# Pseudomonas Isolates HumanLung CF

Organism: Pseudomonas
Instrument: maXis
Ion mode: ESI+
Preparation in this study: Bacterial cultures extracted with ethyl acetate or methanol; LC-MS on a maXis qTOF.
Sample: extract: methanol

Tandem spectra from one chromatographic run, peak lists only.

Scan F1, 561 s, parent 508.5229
136.928:63,
240.874:59,
256.263:65,
258.263:72,
259.111:62,
266.963:72,
311.177:59,
312.322:62,
336.753:65,
367.917:71,
381.183:65,
387.745:62,
421.213:74,
444.279:63,
465.200:72,
468.239:66,
486.344:100,
500.807:78

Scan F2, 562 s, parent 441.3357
221.180:53,
233.063:50,
248.982:65,
249.142:46,
273.919:45,
299.154:62,
333.079:50,
359.256:49,
382.715:56,
415.252:67,
435.847:68,
439.243:100

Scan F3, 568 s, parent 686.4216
237.223:9,
239.238:4,
549.486:100,
550.492:16,
551.505:7,
683.436:15,
683.969:7,
684.458:5

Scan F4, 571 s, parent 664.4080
133.088:22,
135.007:24,
144.073:20,
211.196:22,
231.078:32,
249.067:24,
307.226:19,
320.181:26,
381.301:37,
463.239:20,
523.468:72,
524.475:24,
525.857:20,
654.456:21,
660.467:22,
661.403:20,
661.958:100,
662.458:77

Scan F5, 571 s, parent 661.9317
97.100:45,
177.113:34,
188.106:47,
190.090:37,
288.915:36,
302.214:35,
381.257:37,
487.318:43,
517.337:39,
523.478:47,
524.471:100,
620.518:53,
650.959:41,
653.436:37,
657.366:35,
658.388:37,
659.326:57,
659.506:47

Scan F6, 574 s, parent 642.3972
121.016:16,
122.065:16,
144.081:21,
166.086:22,
173.077:20,
210.119:30,
232.041:18,
283.277:33,
306.853:18,
423.245:24,
617.004:19,
631.425:19,
632.421:38,
632.561:26,
639.409:100,
639.950:74,
640.256:19,
640.422:58

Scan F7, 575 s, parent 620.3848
161.902:28,
166.089:32,
173.082:50,
222.134:38,
226.946:29,
339.138:28,
380.305:28,
419.234:33,
424.921:30,
483.793:33,
508.882:30,
588.400:28,
609.406:33,
609.425:30,
610.935:31,
617.931:100,
618.416:50,
618.449:92

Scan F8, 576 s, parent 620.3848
136.925:19,
173.075:20,
188.098:17,
191.103:17,
254.148:17,
285.169:17,
351.196:18,
507.283:19,
609.417:25,
609.912:17,
610.432:30,
616.943:20,
617.347:21,
617.472:20,
617.931:100,
618.343:20,
618.433:67,
618.567:16

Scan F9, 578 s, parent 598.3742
166.091:32,
177.111:40,
188.114:36,
199.135:33,
201.052:32,
210.118:28,
226.951:28,
243.157:26,
298.169:30,
334.215:29,
507.300:28,
546.784:28,
561.151:30,
587.407:27,
587.902:48,
595.276:30,
595.378:99,
596.408:100

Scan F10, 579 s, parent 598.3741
118.092:26,
133.086:25,
166.091:21,
210.115:50,
226.946:23,
333.147:22,
342.185:22,
359.273:24,
380.281:22,
381.294:24,
470.380:43,
587.911:41,
588.417:24,
595.385:69,
595.918:30,
596.272:24,
596.412:100,
596.851:23

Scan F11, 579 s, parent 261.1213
54.919:37,
56.061:54,
128.065:41,
146.029:52,
147.067:41,
171.905:49,
174.122:41,
175.064:100,
176.067:44,
187.064:41,
188.078:37,
191.136:42,
207.917:40,
217.147:63,
231.255:42,
258.106:41,
259.114:42,
259.150:52

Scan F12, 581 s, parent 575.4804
133.088:61,
142.167:61,
150.936:54,
210.112:89,
215.958:57,
221.140:75,
232.128:55,
335.268:72,
377.226:59,
402.297:59,
439.258:100,
441.250:83,
516.888:61,
543.366:66,
551.307:61,
564.414:63,
565.892:67,
573.344:65

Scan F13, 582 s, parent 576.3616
177.110:28,
221.130:33,
254.139:90,
276.156:34,
292.232:29,
314.244:31,
341.347:36,
345.273:34,
395.228:32,
507.292:31,
565.399:86,
565.900:66,
566.875:27,
573.908:100,
574.156:34,
574.218:35,
574.409:67,
574.809:32

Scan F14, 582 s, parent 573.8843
133.085:61,
155.183:37,
214.898:36,
248.197:34,
261.229:35,
336.253:100,
337.940:35,
340.968:37,
341.329:35,
342.337:51,
342.370:38,
480.118:45,
511.978:37,
544.410:38,
563.909:35,
565.038:37,
565.387:72,
571.436:37

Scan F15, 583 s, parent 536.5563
173.080:39,
265.961:76,
266.829:50,
270.321:46,
273.109:50,
284.288:100,
285.293:39,
285.855:45,
320.875:39,
345.255:41,
355.227:55,
355.362:50,
370.899:54,
402.221:39,
422.851:42,
466.380:39,
482.283:49,
494.242:45

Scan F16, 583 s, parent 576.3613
103.053:20,
137.131:18,
199.096:26,
232.131:27,
253.295:17,
282.247:18,
341.340:17,
358.256:18,
468.328:18,
477.767:20,
551.307:18,
565.392:33,
565.891:25,
566.390:18,
573.371:38,
573.907:100,
574.408:83,
574.544:18

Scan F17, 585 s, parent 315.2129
70.925:88,
76.941:88,
130.857:78,
175.063:90,
183.067:98,
187.057:100,
208.121:100,
213.890:80,
239.855:82,
242.144:72,
252.144:100,
275.162:74,
292.820:86,
313.141:86,
313.204:64,
313.352:52

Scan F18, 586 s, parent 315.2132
107.066:55,
140.917:54,
146.058:40,
175.062:62,
175.106:41,
208.831:48,
216.032:49,
268.212:49,
268.910:41,
272.964:49,
296.326:100,
305.286:70,
311.176:46,
313.131:40,
313.204:57,
313.354:75

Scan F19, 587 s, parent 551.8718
166.088:34,
173.074:29,
194.113:31,
221.139:34,
232.127:37,
254.133:37,
289.913:33,
334.890:30,
380.317:35,
399.226:30,
429.176:28,
433.233:30,
433.308:28,
449.215:28,
479.705:35,
528.479:30,
541.401:46,
543.385:100

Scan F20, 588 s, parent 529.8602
113.137:26,
133.086:40,
135.079:34,
210.111:24,
276.155:36,
321.224:26,
336.793:24,
358.264:24,
365.745:26,
395.225:50,
395.722:36,
419.230:24,
424.822:28,
521.362:100,
521.414:26,
521.864:44,
522.872:25,
527.402:33

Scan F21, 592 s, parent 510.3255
188.102:8,
256.300:8,
306.894:8,
315.250:8,
327.203:11,
336.256:12,
373.209:22,
373.712:9,
374.233:7,
453.772:8,
499.351:16,
499.847:13,
500.351:14,
500.543:9,
507.325:22,
507.869:24,
508.333:16,
508.544:100

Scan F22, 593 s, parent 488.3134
210.116:43,
230.065:38,
246.142:38,
351.202:51,
351.701:59,
377.733:36,
415.883:39,
430.838:36,
452.286:41,
471.849:37,
477.335:37,
477.835:50,
478.350:38,
485.289:94,
485.792:41,
485.825:40,
485.838:100,
486.298:59

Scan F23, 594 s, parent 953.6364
197.219:41,
226.949:100,
246.101:40,
266.140:39,
270.973:39,
340.928:39,
365.132:36,
500.138:40,
576.906:35,
689.976:46,
701.507:39,
739.878:35,
822.439:35,
924.767:35,
930.628:37,
948.725:41,
949.761:50,
949.945:37

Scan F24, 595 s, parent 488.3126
128.954:30,
133.086:29,
188.098:39,
189.103:31,
232.125:30,
276.158:31,
301.129:29,
351.199:100,
351.698:64,
352.700:30,
383.217:29,
477.341:80,
477.837:38,
485.289:41,
485.791:45,
485.852:45,
486.273:52,
486.355:60

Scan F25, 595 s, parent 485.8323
211.236:61,
243.946:57,
254.135:63,
274.700:60,
276.153:60,
292.800:55,
344.904:65,
348.717:60,
351.697:100,
352.200:70,
358.268:94,
374.896:54,
410.811:62,
469.432:60,
477.827:56,
481.257:60,
482.253:54,
483.264:87

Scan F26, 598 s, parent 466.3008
133.090:26,
188.104:29,
239.153:27,
329.687:25,
356.083:28,
371.329:26,
380.903:26,
414.736:32,
421.233:28,
447.349:29,
455.343:31,
455.831:31,
461.178:34,
463.284:100,
463.712:32,
463.777:54,
464.213:28,
464.302:34

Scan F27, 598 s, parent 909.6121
135.019:59,
186.024:60,
226.949:100,
249.073:55,
265.959:49,
297.326:65,
362.927:49,
383.241:55,
416.229:63,
432.095:48,
492.250:46,
558.827:59,
568.227:46,
722.506:67,
805.789:51,
906.579:60,
906.707:63,
907.592:54

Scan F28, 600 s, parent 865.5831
123.045:61,
157.000:68,
248.031:61,
266.046:69,
327.231:100,
339.197:63,
518.745:59,
553.370:61,
612.992:65,
624.937:65,
644.527:62,
761.508:83,
762.505:75,
786.314:68,
844.660:62,
861.540:66,
862.509:69,
862.658:61

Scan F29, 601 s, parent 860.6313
158.963:56,
177.174:56,
226.953:75,
238.969:62,
250.051:59,
270.970:100,
294.932:69,
312.300:60,
328.977:62,
364.885:65,
387.302:60,
433.246:59,
437.193:57,
451.001:62,
480.071:78,
566.852:71,
798.755:59,
840.155:63

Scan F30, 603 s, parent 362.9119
149.021:12,
152.142:8,
158.963:9,
177.075:7,
192.953:7,
219.010:8,
222.072:6,
226.948:13,
227.198:7,
304.852:10,
305.165:9,
314.350:7,
324.800:7,
338.025:7,
360.323:100,
361.105:7,
361.147:7,
361.330:57

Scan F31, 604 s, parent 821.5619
83.069:52,
177.118:56,
210.964:44,
220.131:52,
289.148:45,
345.913:46,
376.994:45,
441.238:49,
463.882:46,
488.161:53,
577.514:78,
616.983:49,
751.482:58,
760.480:63,
817.513:54,
817.624:55,
818.541:100,
819.452:70

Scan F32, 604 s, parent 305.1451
111.119:34,
123.115:38,
172.093:30,
212.241:35,
249.183:34,
257.091:31,
286.178:44,
303.101:100,
303.135:37,
303.309:32

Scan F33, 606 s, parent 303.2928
117.958:10,
159.059:10,
172.096:9,
175.066:13,
198.157:11,
220.039:10,
229.028:11,
236.986:11,
238.901:12,
238.935:11,
245.918:11,
283.871:10,
299.333:9,
301.124:100,
301.193:11,
301.246:9

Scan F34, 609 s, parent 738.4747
120.965:100,
149.140:24,
164.009:86,
239.233:44,
265.253:22,
459.355:21,
575.502:71,
576.511:30,
577.518:42,
579.531:19,
597.483:51,
598.495:43,
600.501:18,
617.502:25,
695.457:19,
734.548:60,
735.562:44,
736.491:26

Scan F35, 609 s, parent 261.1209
47.929:30,
84.106:35,
95.075:35,
134.998:33,
141.935:34,
142.075:38,
146.068:34,
147.068:37,
175.061:100,
176.066:43,
186.801:48,
189.073:29,
199.135:31,
217.077:34,
224.045:35,
259.118:58,
259.148:29,
259.211:28

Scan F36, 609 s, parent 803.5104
115.078:6,
134.998:5,
163.031:6,
171.003:5,
235.099:5,
301.087:5,
301.139:14,
310.990:5,
343.328:5,
370.187:5,
413.267:100,
414.267:40,
415.242:8,
415.273:9,
442.305:5,
563.510:8,
734.537:7,
736.499:7

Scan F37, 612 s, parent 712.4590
95.085:5,
120.965:8,
135.119:5,
164.007:7,
237.225:5,
247.242:4,
265.255:7,
280.260:5,
311.256:6,
549.489:6,
575.503:100,
576.506:20

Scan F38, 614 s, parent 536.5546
142.823:53,
145.153:65,
197.119:54,
223.060:100,
265.258:55,
284.291:69,
285.297:87,
365.235:55,
368.383:63,
375.833:63,
382.267:65,
394.142:61,
456.316:57,
469.936:70,
471.495:58,
498.432:57,
533.242:64,
534.226:87

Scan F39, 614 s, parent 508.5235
102.936:55,
158.152:70,
226.947:100,
232.083:54,
249.045:61,
283.257:51,
284.290:51,
370.766:69,
373.714:56,
394.818:65,
437.233:74,
442.301:50,
461.332:54,
462.320:52,
465.249:76,
475.322:58,
505.314:85,
506.115:50

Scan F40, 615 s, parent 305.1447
106.037:21,
108.065:31,
150.968:19,
191.081:26,
194.971:22,
213.230:22,
248.135:20,
265.235:21,
303.102:100,
303.134:53,
303.311:24

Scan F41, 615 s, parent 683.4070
177.110:62,
186.122:79,
203.066:67,
242.085:75,
259.947:57,
265.956:55,
282.274:62,
408.016:61,
414.898:59,
497.552:63,
522.786:58,
574.896:62,
596.123:61,
611.883:66,
613.342:100,
614.347:66,
669.522:62,
681.244:58

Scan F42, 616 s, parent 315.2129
155.967:25,
158.064:30,
189.070:17,
200.863:20,
225.160:17,
240.216:29,
250.907:19,
254.015:20,
256.953:22,
257.177:18,
267.131:25,
272.232:32,
279.256:19,
296.337:26,
303.010:20,
309.031:23,
313.210:100,
313.352:25

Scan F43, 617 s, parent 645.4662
108.001:53,
177.990:45,
250.765:52,
277.958:49,
303.939:47,
330.324:46,
392.346:70,
396.947:52,
424.895:100,
448.755:48,
458.788:45,
552.481:51,
571.694:51,
579.298:55,
602.802:48,
612.991:48,
642.417:51,
643.494:48

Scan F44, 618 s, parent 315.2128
102.090:56,
134.077:71,
146.056:68,
175.066:54,
190.980:69,
200.074:85,
209.087:54,
220.092:54,
231.080:65,
232.844:56,
250.932:51,
257.177:100,
279.233:57,
296.335:85,
309.781:82,
313.169:63,
313.275:59,
313.368:54

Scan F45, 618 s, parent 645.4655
121.012:56,
167.015:52,
226.955:60,
251.014:51,
270.989:62,
287.219:54,
306.909:55,
325.956:55,
355.231:54,
357.854:51,
362.911:50,
434.369:49,
511.888:49,
609.386:54,
631.830:76,
643.368:100,
643.483:51,
643.524:78

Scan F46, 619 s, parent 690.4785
151.155:12,
177.118:13,
280.282:10,
282.275:11,
311.259:10,
313.274:17,
391.260:15,
417.265:10,
420.888:12,
460.171:12,
465.187:11,
474.672:12,
549.486:96,
550.491:69,
551.502:100,
552.506:30,
553.507:12,
688.510:13

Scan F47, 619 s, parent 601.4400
129.987:62,
157.108:75,
198.051:56,
262.927:100,
269.129:55,
280.905:52,
298.161:65,
332.970:55,
337.137:60,
350.164:65,
445.122:58,
448.015:60,
474.364:58,
558.553:80,
577.686:64,
598.388:75,
599.198:55,
599.424:95

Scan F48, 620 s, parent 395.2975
155.072:7,
172.070:8,
195.121:8,
209.102:8,
211.135:8,
217.107:8,
228.084:11,
240.062:8,
265.142:11,
307.212:9,
312.136:8,
313.163:7,
327.226:8,
353.105:8,
355.753:9,
377.722:8,
393.209:100,
393.269:7

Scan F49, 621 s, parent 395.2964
128.955:14,
136.928:13,
158.961:16,
192.962:14,
207.075:17,
211.975:14,
255.228:12,
259.018:15,
259.941:14,
260.866:12,
288.033:13,
311.331:14,
327.935:14,
329.201:20,
332.869:15,
349.167:14,
378.228:17,
393.207:100

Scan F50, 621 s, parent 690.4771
95.089:12,
109.115:12,
121.099:11,
123.127:11,
136.122:12,
157.103:14,
177.160:14,
239.235:13,
280.262:17,
282.279:16,
439.320:11,
549.488:100,
550.435:13,
550.492:42,
551.503:81,
552.505:23,
553.506:11,
687.461:12

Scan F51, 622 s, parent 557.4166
135.005:53,
158.967:75,
190.150:62,
226.948:66,
248.954:70,
265.965:55,
284.914:54,
288.923:92,
354.006:58,
355.419:70,
355.997:58,
457.281:57,
513.988:64,
549.968:74,
555.302:100,
555.366:83,
555.420:68,
555.454:70

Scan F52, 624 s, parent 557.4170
106.951:61,
151.980:67,
158.963:61,
220.937:61,
226.952:69,
277.149:78,
303.225:61,
311.289:62,
340.961:61,
343.155:68,
344.767:79,
352.896:65,
353.044:62,
443.033:62,
509.981:65,
513.298:62,
554.204:64,
555.305:100

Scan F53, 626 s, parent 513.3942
108.082:37,
129.024:38,
191.101:38,
226.952:63,
242.934:37,
270.979:43,
305.158:49,
310.005:48,
327.194:44,
457.089:39,
465.244:40,
471.175:55,
475.947:36,
483.158:46,
501.234:43,
511.300:43,
511.362:100,
511.802:39

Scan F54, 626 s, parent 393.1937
127.969:61,
138.959:62,
203.063:67,
213.044:76,
214.097:74,
221.227:65,
247.083:61,
265.028:74,
274.917:64,
327.930:68,
338.226:80,
350.883:59,
369.353:62,
370.681:100,
391.114:59,
391.221:67,
391.279:62,
391.322:59

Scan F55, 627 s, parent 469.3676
83.120:51,
192.067:72,
226.953:65,
231.232:56,
265.960:60,
284.181:76,
284.974:58,
296.910:56,
297.216:58,
326.139:57,
329.176:57,
342.182:51,
375.208:53,
427.280:100,
429.268:54,
429.332:54,
453.307:68,
467.300:57

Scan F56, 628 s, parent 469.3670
98.077:32,
109.100:28,
133.989:27,
153.855:28,
214.115:29,
226.948:55,
265.965:70,
292.099:30,
338.017:27,
355.681:28,
382.975:41,
413.736:29,
427.282:100,
447.846:28,
456.417:26,
464.255:28,
467.359:26,
467.375:42

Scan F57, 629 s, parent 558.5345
111.115:70,
226.947:98,
255.934:64,
270.973:70,
272.948:75,
286.004:57,
288.926:88,
308.717:64,
311.977:67,
347.199:57,
349.323:70,
352.889:100,
354.017:58,
356.906:83,
470.200:63,
555.310:58,
556.319:63,
556.400:85

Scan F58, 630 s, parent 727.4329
95.091:48,
109.104:39,
184.086:48,
251.241:46,
342.157:46,
464.899:46,
469.372:39,
477.285:45,
480.904:41,
546.870:41,
589.512:100,
644.320:52,
656.846:40,
685.434:91,
723.513:42,
723.801:41,
724.496:40,
725.506:50

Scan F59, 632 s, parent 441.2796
135.005:64,
155.183:60,
211.201:60,
243.033:79,
251.999:69,
264.898:58,
302.982:58,
304.973:57,
313.190:60,
332.672:73,
333.689:62,
342.167:57,
342.256:60,
371.152:57,
407.213:65,
437.743:60,
438.253:100,
439.267:84

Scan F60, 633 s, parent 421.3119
132.989:56,
135.010:57,
149.023:66,
188.101:45,
218.915:39,
227.102:40,
247.089:38,
290.276:44,
294.007:38,
329.176:51,
339.127:42,
353.261:54,
362.195:46,
380.957:42,
418.330:42,
419.116:39,
419.274:100,
419.764:46
